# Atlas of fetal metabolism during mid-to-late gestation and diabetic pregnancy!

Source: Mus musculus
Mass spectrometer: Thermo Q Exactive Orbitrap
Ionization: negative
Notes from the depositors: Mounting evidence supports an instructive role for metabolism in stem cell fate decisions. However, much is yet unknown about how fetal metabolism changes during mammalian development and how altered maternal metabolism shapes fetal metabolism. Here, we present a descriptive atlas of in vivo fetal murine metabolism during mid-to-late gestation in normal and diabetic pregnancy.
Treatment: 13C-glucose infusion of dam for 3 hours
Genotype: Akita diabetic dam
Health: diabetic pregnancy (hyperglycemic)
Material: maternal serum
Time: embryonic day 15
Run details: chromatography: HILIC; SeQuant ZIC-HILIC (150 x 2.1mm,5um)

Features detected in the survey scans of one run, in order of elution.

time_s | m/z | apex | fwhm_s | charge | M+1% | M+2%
1011 | 474.727 | 3.0e5 | 16 | - | - | -
1011 | 506.777 | 2.9e5 | 23 | - | - | -
1011 | 596.665 | 2.8e5 | 16 | - | - | -
1011 | 141.972 | 2.8e5 | 66 | - | - | -
1011 | 588.697 | 2.7e5 | 30 | - | - | -
1011 | 536.701 | 2.4e5 | 19 | - | - | -
1011 | 708.637 | 2.3e5 | 30 | - | - | -
1011 | 544.733 | 2.3e5 | 19 | 1 | 39 | -
1011 | 702.629 | 2.3e5 | 19 | - | - | -
1011 | 384.840 | 2.3e5 | 26 | - | - | -
1011 | 724.611 | 2.2e5 | 19 | - | - | -
1011 | 97.982 | 2.2e5 | 66 | - | - | -
1011 | 72.975 | 2.1e5 | 47 | - | - | -
1011 | 430.738 | 2.0e5 | 13 | - | - | -
1011 | 301.827 | 2.0e5 | 19 | - | - | -
1011 | 341.819 | 1.9e5 | 23 | - | - | -
1011 | 622.707 | 1.9e5 | 16 | - | - | -
1011 | 72.952 | 1.7e5 | 40 | - | - | -
1011 | 658.665 | 1.7e5 | 16 | - | - | -
1011 | 362.794 | 1.7e5 | 23 | - | - | -
1011 | 620.645 | 1.7e5 | 13 | - | - | -
1011 | 476.725 | 1.6e5 | 13 | - | - | -
1011 | 182.865 | 1.6e5 | 46 | - | - | -
1011 | 236.764 | 1.6e5 | 16 | - | - | -
1011 | 159.964 | 1.6e5 | 57 | - | - | -
1011 | 512.682 | 1.5e5 | 13 | - | - | -
1011 | 236.847 | 1.5e5 | 19 | - | - | -
1011 | 688.654 | 1.5e5 | 26 | - | - | -
1011 | 116.963 | 1.5e5 | 63 | - | - | -
1011 | 199.956 | 1.5e5 | 33 | - | - | -
1011 | 846.548 | 1.4e5 | 26 | - | - | -
1011 | 598.663 | 1.4e5 | 13 | - | - | -
1011 | 182.896 | 1.4e5 | 67 | - | - | -
1011 | 482.797 | 1.3e5 | 23 | - | - | -
1011 | 538.725 | 1.3e5 | 13 | - | - | -
1011 | 385.808 | 1.3e5 | 19 | - | - | -
1011 | 159.005 | 1.2e5 | 70 | - | - | -
1011 | 538.700 | 1.2e5 | 26 | - | - | -
1011 | 490.804 | 1.2e5 | 30 | - | - | -
1011 | 704.692 | 1.2e5 | 16 | - | - | -
1011 | 324.838 | 1.1e5 | 30 | - | - | -
1011 | 503.748 | 1.1e5 | 19 | - | - | -
1011 | 492.758 | 1.1e5 | 16 | - | - | -
1011 | 484.732 | 1.1e5 | 26 | - | - | -
1011 | 606.734 | 1.0e5 | 13 | - | - | -
1011 | 824.566 | 1.0e5 | 26 | - | - | -
1011 | 220.900 | 1.0e5 | 40 | - | - | -
1011 | 848.547 | 1.0e5 | 23 | - | - | -
1011 | 134.971 | 5.7e4 | 30 | - | - | -
1015 | 566.715 | 4.2e5 | 26 | - | - | -
1015 | 558.709 | 4.2e5 | 16 | - | - | -
1015 | 664.673 | 3.8e5 | 23 | - | - | -
1015 | 536.727 | 3.5e5 | 16 | - | - | -
1015 | 626.717 | 3.1e5 | 26 | - | - | -
1015 | 686.655 | 2.9e5 | 30 | - | - | -
1015 | 325.845 | 2.6e5 | 26 | - | - | -
1015 | 138.934 | 2.4e5 | 43 | - | - | -
1015 | 240.895 | 2.3e5 | 29 | - | - | -
1015 | 680.647 | 2.1e5 | 19 | - | - | -
1015 | 522.726 | 2.1e5 | 30 | - | - | -
1015 | 604.672 | 2.0e5 | 23 | - | - | -
1015 | 224.882 | 2.0e5 | 43 | - | - | -
1015 | 198.935 | 2.0e5 | 53 | - | - | -
1015 | 588.761 | 2.0e5 | 26 | - | - | -
1015 | 560.707 | 1.8e5 | 16 | - | - | -
1015 | 287.851 | 1.8e5 | 26 | - | - | -
1015 | 644.689 | 1.8e5 | 26 | - | - | -
1015 | 134.968 | 1.6e5 | 67 | - | - | -
1015 | 770.637 | 1.5e5 | 23 | - | - | -
1015 | 160.955 | 1.5e5 | 60 | - | - | -
1015 | 666.672 | 1.5e5 | 23 | - | - | -
1015 | 498.771 | 1.4e5 | 23 | - | - | -
1015 | 407.790 | 1.4e5 | 26 | - | - | -
1015 | 786.611 | 1.3e5 | 23 | - | - | -
1015 | 197.920 | 1.3e5 | 30 | - | - | -
1015 | 119.000 | 1.2e5 | 23 | - | - | -
1015 | 378.806 | 1.2e5 | 23 | - | - | -
1015 | 726.673 | 1.1e5 | 16 | - | - | -
1015 | 952.512 | 1.1e5 | 26 | - | - | -
1015 | 704.628 | 1.1e5 | 33 | - | - | -
1015 | 301.848 | 1.1e5 | 33 | - | - | -
1015 | 582.753 | 1.0e5 | 13 | - | - | -
1015 | 487.774 | 1.0e5 | 33 | - | - | -
1015 | 202.900 | 1.0e5 | 54 | - | - | -
1015 | 264.875 | 9.5e4 | 40 | - | - | -
1015 | 138.928 | 9.4e4 | 33 | - | - | -
1015 | 198.961 | 8.9e4 | 43 | - | - | -
1015 | 386.812 | 6.3e4 | 23 | - | - | -
1018 | 244.930 | 4.9e5 | 50 | - | - | -
1018 | 526.761 | 4.8e5 | 33 | - | - | -
1018 | 116.943 | 3.6e5 | 19 | - | - | -
1018 | 220.972 | 3.5e5 | 30 | - | - | -
1018 | 204.991 | 2.9e5 | 23 | - | - | -
1018 | 670.682 | 2.8e5 | 33 | - | - | -
1018 | 648.699 | 2.7e5 | 33 | - | - | -
1018 | 101.011 | 2.5e5 | 37 | - | - | -
1018 | 181.946 | 2.4e5 | 39 | - | - | -
1018 | 572.723 | 2.3e5 | 33 | - | - | -
1018 | 161.003 | 2.2e5 | 26 | - | - | -
1018 | 220.848 | 2.1e5 | 50 | - | - | -
